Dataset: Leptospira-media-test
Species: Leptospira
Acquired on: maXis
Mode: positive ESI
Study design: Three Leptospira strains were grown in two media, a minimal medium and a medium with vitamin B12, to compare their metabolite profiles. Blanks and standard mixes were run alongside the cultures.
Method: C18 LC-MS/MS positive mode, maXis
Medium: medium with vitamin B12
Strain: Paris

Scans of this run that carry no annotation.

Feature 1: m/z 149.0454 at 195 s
133.014  100,
115.004  33,
75.026  24,
93.037  23,
91.057  22,
73.050  20,
138.989  17,
134.014  16,
120.979  13,
61.013  9,
149.046  9

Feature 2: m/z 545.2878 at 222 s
545.285  100,
542.281  52,
542.778  23,
337.105  15,
543.281  10,
349.182  9,
133.086  9,
393.209  8,
233.078  6,
261.134  6,
89.061  4,
155.068  4,
437.239  4,
350.186  4,
520.267  3,
438.238  3,
243.122  3,
111.046  3,
305.157  3,
285.061  3,
197.011  3,
251.085  3

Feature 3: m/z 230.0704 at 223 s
105.034  100,
149.060  83,
215.023  51,
197.014  30,
179.002  19,
150.062  8,
77.037  6,
95.049  6,
198.016  6,
216.027  5,
163.030  5,
181.038  5,
160.993  4,
106.038  3,
137.010  3,
56.966  2,
217.026  2

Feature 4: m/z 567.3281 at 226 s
133.085  100,
564.794  68,
89.061  65,
564.289  54,
177.114  25,
287.153  21,
393.211  21,
155.069  19,
565.286  19,
437.234  18,
137.059  17,
199.099  16,
331.173  15,
113.059  13,
111.045  12,
565.789  12,
195.124  11,
87.043  11,
173.079  11,
239.149  10

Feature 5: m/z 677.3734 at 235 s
677.365  100,
674.355  37,
674.857  20,
675.364  16,
133.087  10,
89.058  6,
481.266  6,
177.113  6,
437.234  6,
305.157  5,
675.858  4,
261.131  3,
349.186  3,
217.104  3,
525.292  3,
652.348  3,
393.210  3,
199.102  2,
287.146  2,
394.218  2,
111.049  2,
175.098  1

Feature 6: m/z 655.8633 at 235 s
133.086  100,
89.061  70,
652.343  48,
652.845  39,
177.114  33,
111.045  30,
653.344  28,
287.153  22,
155.069  22,
481.267  20,
175.097  19,
243.123  17,
239.147  17,
393.208  16,
87.045  16,
331.170  15,
261.135  14,
349.180  14,
221.131  12,
437.236  12,
217.105  11,
199.098  10

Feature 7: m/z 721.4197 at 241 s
133.086  100,
89.060  56,
718.387  48,
177.113  35,
481.264  27,
719.382  26,
718.883  21,
525.292  20,
349.185  18,
437.235  13,
155.073  13,
151.095  11,
111.046  10,
283.176  10,
87.045  9,
239.150  8,
393.213  8,
569.302  8,
243.129  8,
134.087  7

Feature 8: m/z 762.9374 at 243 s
133.086  100,
393.215  39,
481.262  35,
89.061  30,
177.111  29,
437.233  27,
287.150  20,
525.289  19,
261.129  17,
569.319  17,
349.182  16,
175.097  16,
305.156  15,
309.194  13,
526.289  12

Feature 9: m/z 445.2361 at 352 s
405.203  100,
285.244  60,
439.178  31,
421.170  29,
308.943  16,
190.963  13,
406.206  11,
195.002  11,
364.974  10,
387.194  9,
228.981  8,
286.249  8,
136.931  7,
422.172  7,
326.953  7,
290.937  6,
246.989  6,
172.953  6,
440.176  6,
210.966  5,
145.999  5,
403.152  5

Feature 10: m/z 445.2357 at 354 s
405.201  100,
285.243  65,
308.942  24,
421.164  21,
439.180  19,
387.189  15,
195.003  14,
406.204  10,
120.967  7,
440.185  7,
325.236  7,
286.246  7,
228.978  5,
154.941  5,
326.952  4,
270.928  4,
190.964  4

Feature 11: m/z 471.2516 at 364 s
431.217  100,
447.183  63,
311.258  57,
448.185  19,
195.001  15,
432.224  14,
312.267  12,
413.205  11,
351.250  9,
308.945  8,
121.101  6,
136.930  6,
154.942  6,
364.975  5,
465.195  5,
120.967  5,
210.970  5,
429.171  5,
391.158  5,
228.978  4,
414.216  4

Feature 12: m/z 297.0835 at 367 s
283.031  100,
267.000  54,
225.044  33,
281.051  23,
284.031  20,
265.021  17,
285.027  13,
268.000  13,
268.997  9,
227.024  8,
226.047  7,
248.987  7,
282.052  6,
73.049  6,
229.002  5,
207.033  5,
266.021  4,
209.013  4,
91.057  3,
223.027  2

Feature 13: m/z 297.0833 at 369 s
283.031  100,
266.999  58,
225.044  38,
281.052  23,
284.032  21,
265.020  19,
268.001  15,
285.028  12,
268.998  8,
91.058  6,
226.045  6,
248.987  6,
73.048  6,
227.024  5,
229.003  5,
266.021  4,
282.051  4,
207.033  3,
247.012  2

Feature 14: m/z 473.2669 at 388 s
433.232  100,
313.275  56,
449.198  39,
467.209  32,
308.945  23,
195.002  13,
415.225  13,
314.278  13,
364.973  13,
434.235  11,
228.980  11,
326.956  8,
120.967  8,
172.953  8,
450.200  7,
246.989  7,
136.931  7,
210.971  7,
382.983  7,
270.928  6,
468.212  6,
190.960  6

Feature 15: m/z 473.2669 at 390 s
433.234  100,
313.274  68,
449.197  31,
467.210  30,
308.946  22,
415.223  15,
434.234  13,
228.978  11,
195.001  9,
120.967  9,
468.210  8,
450.204  8,
314.273  8,
364.970  8,
326.955  6,
190.964  6,
353.270  6,
270.930  5,
210.970  5,
382.978  5,
393.168  4,
172.952  4

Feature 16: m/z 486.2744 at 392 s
313.274  100,
314.276  19,
95.085  11,
341.294  11,
475.224  9,
257.247  8,
340.295  7,
419.191  7,
342.300  6,
437.183  5,
467.206  5

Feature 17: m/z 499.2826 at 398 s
475.214  100,
459.249  88,
339.290  45,
476.219  26,
460.253  15,
195.003  12,
308.945  10,
441.236  10,
457.203  9,
228.980  9,
340.296  8,
120.965  7,
493.223  7,
190.965  7,
477.220  6,
339.222  5,
379.281  4,
210.968  4,
172.953  4,
246.988  4,
419.185  4,
479.214  3

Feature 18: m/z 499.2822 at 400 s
459.248  100,
475.213  84,
339.290  39,
476.217  20,
308.945  10,
340.293  10,
195.003  9,
460.252  9,
441.243  8,
457.206  7,
313.276  6,
228.977  6,
493.218  6,
379.283  5,
339.221  5,
364.970  5,
190.963  5,
210.968  4,
120.967  4,
419.192  4,
154.941  4,
270.932  3

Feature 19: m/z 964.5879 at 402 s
313.274  100,
480.308  97,
339.290  94,
481.314  25,
340.294  23,
462.298  17,
308.296  9,
463.308  8,
482.318  7,
419.260  7,
449.266  7,
155.009  7,
467.283  5,
341.291  5,
313.217  5,
314.276  4,
523.229  4,
247.058  4

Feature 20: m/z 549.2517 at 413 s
475.215  100,
476.218  29,
457.204  17,
228.977  13,
493.227  12,
246.989  11,
172.953  10,
339.223  10,
549.248  10,
494.227  8,
210.966  6,
419.185  6,
190.960  5,
458.207  5,
343.103  4

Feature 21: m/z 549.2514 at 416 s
475.214  100,
476.214  26,
228.981  18,
457.207  15,
246.990  15,
210.970  13,
493.227  13,
339.224  11,
549.253  11,
136.929  8,
352.096  6,
458.204  5

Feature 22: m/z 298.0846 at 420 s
283.032  100,
267.001  55,
225.043  38,
284.031  35,
267.999  30,
281.051  17,
285.030  15,
265.018  15,
226.040  11,
268.996  10,
266.021  9,
73.047  8,
282.056  8,
227.041  8,
210.970  7,
135.123  6,
154.943  6

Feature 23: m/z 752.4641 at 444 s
752.453  100,
283.263  31,
749.429  13,
749.939  10,
284.258  5,
89.056  5

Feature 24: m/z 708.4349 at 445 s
708.427  100,
283.264  36,
705.421  25,
284.266  19,
705.920  12,
133.084  8,
331.175  6,
706.925  5

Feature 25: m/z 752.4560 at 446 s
752.451  100,
283.264  42,
89.060  16,
749.446  13,
749.943  11,
177.110  8,
284.266  7,
133.087  7,
750.439  6,
481.258  4,
309.279  4

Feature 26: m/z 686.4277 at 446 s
283.265  100,
683.401  46,
133.085  21,
284.273  20,
684.405  19,
89.056  18,
155.075  15,
177.110  14

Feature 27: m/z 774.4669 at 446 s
774.468  100,
283.263  33,
771.447  10,
771.962  10,
133.085  10,
284.269  7,
772.464  7,
525.290  3,
89.060  3

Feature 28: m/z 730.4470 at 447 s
730.438  100,
283.263  52,
727.432  21,
727.933  16,
284.267  11,
133.088  7,
728.446  7,
89.061  5,
728.929  4

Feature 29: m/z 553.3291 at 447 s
553.325  100,
255.232  28,
551.321  10,
283.261  6,
551.663  6

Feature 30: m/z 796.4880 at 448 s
796.480  100,
283.263  39,
133.086  12,
793.475  11,
284.264  10,
793.974  8,
794.472  8,
437.237  4,
131.072  3,
287.148  3,
730.938  3,
794.960  3,
177.114  3,
481.250  3,
89.058  3,
151.105  2

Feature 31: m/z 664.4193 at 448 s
283.261  100,
661.393  35,
133.088  31,
661.898  24,
622.041  22,
284.265  15,
309.282  15,
177.113  13,
287.152  12

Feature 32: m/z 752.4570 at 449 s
752.454  100,
283.262  45,
749.446  14,
284.264  9,
133.088  9,
749.946  9,
750.449  7,
89.060  4,
177.112  4,
750.951  3,
283.194  2,
481.253  2,
285.268  2,
327.195  2,
239.149  2,
243.125  2,
525.282  2,
349.183  2

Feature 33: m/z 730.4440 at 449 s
730.439  100,
283.263  44,
727.429  18,
727.936  12,
133.087  9,
284.267  8,
728.434  6,
287.146  4,
89.061  4,
177.111  3,
728.935  3,
437.234  3,
309.280  3,
111.044  3,
155.068  2,
134.079  2,
481.264  2,
339.287  2

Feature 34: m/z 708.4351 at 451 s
708.425  100,
283.264  56,
705.419  16,
705.922  11,
133.088  9,
284.263  9,
706.414  7,
177.111  6,
285.272  3,
287.148  3,
393.213  3,
89.060  2,
481.271  2,
437.233  2,
87.044  2,
309.283  2,
525.294  2,
706.742  2,
239.236  2,
199.098  2,
706.913  2,
375.208  2

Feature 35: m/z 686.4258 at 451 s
283.263  100,
683.403  34,
683.900  22,
284.269  21,
133.084  21,
177.112  11,
684.409  11,
89.058  10,
309.281  8,
684.904  6,
437.226  5,
310.290  5,
285.270  5,
134.089  5,
525.292  4,
331.177  4,
664.727  4,
195.124  4

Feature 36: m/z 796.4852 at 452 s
796.480  100,
283.264  44,
793.470  12,
793.970  12,
133.087  11,
794.474  7,
284.267  7,
255.231  6,
89.060  4,
177.111  3,
794.978  3,
256.236  2,
481.265  2,
309.277  2,
730.432  2,
285.266  2,
525.291  2,
730.938  1,
111.044  1,
375.202  1,
239.154  1,
305.161  1

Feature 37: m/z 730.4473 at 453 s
730.439  100,
283.263  58,
727.430  17,
727.933  16,
284.268  12,
133.085  11,
728.435  6,
177.114  4,
728.935  4,
89.059  3,
481.262  3,
331.174  3,
309.281  2,
287.147  2,
243.123  2,
239.236  2,
137.062  2,
375.205  2,
597.293  2,
437.237  2,
285.268  2,
349.187  2

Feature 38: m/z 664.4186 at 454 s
283.264  100,
661.393  36,
284.266  31,
133.086  19,
661.890  14,
89.058  11,
309.281  11,
662.398  10,
239.242  6,
331.176  6,
177.113  5,
255.231  5,
310.281  4,
287.145  4,
243.124  4,
137.060  4,
261.133  3,
221.136  3,
662.716  3,
481.261  3,
87.044  3,
285.279  3

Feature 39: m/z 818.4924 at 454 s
818.493  100,
283.265  38,
284.267  11,
815.485  10,
815.985  9,
133.084  7,
816.485  7,
255.235  6,
89.060  5,
177.111  4,
685.344  4,
816.976  4,
309.281  4,
774.463  2,
752.955  2,
525.290  2,
481.261  2,
752.451  2,
331.177  2,
375.196  2,
793.473  2,
393.214  2

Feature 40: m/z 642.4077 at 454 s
283.262  100,
639.379  32,
133.085  28,
309.278  27,
639.878  24,
284.267  23,
89.060  9,
177.115  7,
525.283  6,
155.071  6,
621.019  5,
620.699  5,
239.150  5,
310.288  5,
467.228  5,
287.153  5,
511.252  4,
349.186  4,
640.375  4,
277.099  4,
640.874  4,
538.265  3

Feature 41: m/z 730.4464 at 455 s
730.440  100,
283.264  64,
727.433  18,
284.266  14,
727.932  13,
728.435  9,
133.085  8,
89.060  4,
177.113  4,
728.941  3,
309.284  2,
287.150  2,
481.260  2,
419.231  2,
331.173  2,
137.062  2,
393.210  2,
243.125  2,
285.271  2,
437.233  2,
507.279  1,
463.254  1

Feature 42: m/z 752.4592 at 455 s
752.453  100,
283.263  60,
749.446  16,
284.268  14,
749.947  13,
133.087  8,
750.448  5,
750.950  4,
177.113  4,
255.233  3,
89.060  3,
393.213  2,
481.258  2,
155.070  2,
113.059  2,
619.302  2,
309.280  2,
437.240  2,
243.128  2,
375.200  2,
87.045  1,
175.097  1

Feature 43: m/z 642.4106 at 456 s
283.264  100,
639.377  26,
639.878  19,
309.281  17,
133.085  16,
284.268  15,
640.381  9,
177.113  6,
437.235  4,
175.098  4,
137.061  4,
155.076  3,
393.211  3,
99.047  3,
89.061  3,
640.874  3,
621.027  3,
134.092  3,
525.293  3,
331.169  3,
243.124  3,
87.044  2

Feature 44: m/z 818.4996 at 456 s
818.492  100,
283.264  50,
255.234  15,
815.486  13,
815.982  12,
284.266  10,
133.085  10,
816.483  9,
309.278  8,
177.113  5,
89.061  5,
256.240  4,
816.987  4,
730.443  3,
752.942  3,
131.071  3,
796.461  3,
730.964  3,
419.236  2,
752.455  2,
481.261  2,
525.292  2

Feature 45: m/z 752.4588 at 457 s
752.452  100,
283.264  62,
749.443  16,
749.945  15,
284.267  13,
133.086  9,
750.453  6,
177.113  5,
89.060  5,
481.264  3,
285.269  3,
255.234  3,
155.070  3,
750.951  2,
309.282  2,
730.940  2,
437.238  2,
261.129  2,
239.150  2,
375.207  1,
131.071  1,
730.435  1

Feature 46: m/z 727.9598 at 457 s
283.263  100,
284.269  17,
133.086  14,
255.232  6,
89.060  5,
177.112  5,
287.148  4,
285.268  3,
375.199  3,
155.071  2,
309.278  2,
199.098  2

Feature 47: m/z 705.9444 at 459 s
283.264  100,
284.267  19,
133.087  10,
177.113  6,
89.059  4,
309.279  4,
239.237  3,
375.202  3,
184.075  3,
481.269  3,
311.296  3,
155.067  2,
393.211  2,
287.152  2,
683.389  2

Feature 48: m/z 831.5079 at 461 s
831.499  100,
309.279  55,
310.284  17,
828.490  16,
828.994  12,
133.086  8,
829.496  8,
177.112  6,
89.061  5,
311.290  5,
829.988  4,
437.239  3,
287.151  3,
331.171  3,
89.049  2,
787.475  2,
525.280  2,
481.263  2,
261.128  2,
526.290  2,
332.176  2,
569.314  2

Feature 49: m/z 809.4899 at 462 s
809.488  100,
309.279  56,
133.085  12,
806.983  12,
806.478  9,
89.060  8,
310.281  8,
177.113  6,
807.487  5,
311.296  4,
155.073  4,
437.235  3,
283.261  3,
774.469  3,
807.975  3,
287.149  2,
481.266  2,
752.465  2,
305.151  2,
525.289  2,
765.455  2,
371.206  2

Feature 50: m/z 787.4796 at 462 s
787.475  100,
309.279  58,
133.085  13,
784.463  13,
310.278  9,
784.965  9,
785.467  7,
785.975  5,
89.059  4,
752.447  4,
177.110  4,
730.946  3,
283.266  3,
305.155  3,
311.289  3,
525.291  3,
137.059  2,
87.045  2,
243.122  2,
730.391  2,
331.173  2,
265.256  2

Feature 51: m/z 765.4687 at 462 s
765.461  100,
309.279  57,
310.282  15,
133.086  15,
762.958  14,
762.451  14,
283.266  7,
311.287  7,
177.113  5,
89.062  5,
730.448  4,
708.429  3,
730.932  3,
525.280  3,
597.298  3,
763.463  3,
349.186  3,
131.070  3,
284.276  3,
265.249  2,
247.241  2,
738.931  2

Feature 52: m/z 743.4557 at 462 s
743.449  100,
309.278  60,
310.282  14,
603.535  13,
740.945  13,
283.264  11,
133.085  11,
740.437  9,
741.438  9,
604.538  6,
709.429  6,
686.421  5,
89.061  4,
708.924  4,
239.149  4,
311.296  4,
284.266  3,
177.115  3,
265.258  3,
437.234  3,
261.132  3,
686.920  3

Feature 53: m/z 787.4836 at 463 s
787.472  100,
309.280  68,
310.284  14,
784.970  10,
133.087  9,
784.472  8,
177.112  4,
785.468  4,
283.261  4,
311.297  3,
785.979  3,
481.264  3,
759.463  2,
419.225  2,
730.945  2,
221.140  2,
89.061  2,
207.175  2,
375.202  2

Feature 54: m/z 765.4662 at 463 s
765.460  100,
309.279  52,
310.282  14,
762.951  12,
133.087  9,
762.452  8,
89.061  7,
763.456  5,
177.115  4,
311.297  4,
730.448  2,
287.149  2,
243.125  2,
327.205  2,
763.960  2,
283.173  2,
87.046  2

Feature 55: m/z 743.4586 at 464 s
743.449  100,
309.279  65,
740.440  19,
310.284  18,
603.535  17,
740.945  14,
133.084  8,
741.447  8,
89.059  7,
604.536  7,
283.263  7,
311.284  5,
177.116  5,
741.948  4,
740.511  4,
708.429  4,
605.544  3,
239.151  3,
265.247  3,
686.418  3,
221.141  3,
99.044  3

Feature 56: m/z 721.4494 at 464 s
577.519  100,
309.281  97,
578.520  57,
718.425  25,
283.265  23,
310.287  21,
719.439  17,
133.085  17,
311.295  16,
718.926  13,
265.256  12,
89.061  11,
579.533  9,
310.255  8,
686.413  8,
308.296  7,
282.281  7,
437.225  7,
719.941  6,
575.784  6,
181.085  6,
266.259  6

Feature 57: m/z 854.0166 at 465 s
854.014  100,
309.280  59,
851.533  28,
850.560  19,
133.087  19,
850.506  18,
310.282  14,
851.000  9,
311.294  8,
89.060  5,
707.358  5,
261.136  5,
297.282  5,
825.501  4

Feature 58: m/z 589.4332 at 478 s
589.434  100,
311.300  6,
283.265  4

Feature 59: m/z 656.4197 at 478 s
656.410  100,
311.298  30,
283.269  13,
309.280  7,
89.060  6,
312.301  6,
177.115  5,
133.084  5,
636.727  5

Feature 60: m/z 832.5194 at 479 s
832.516  100,
311.298  54,
829.506  19,
133.086  16,
89.061  11,
830.013  10,
830.500  10,
312.302  9,
829.005  9,
371.234  6
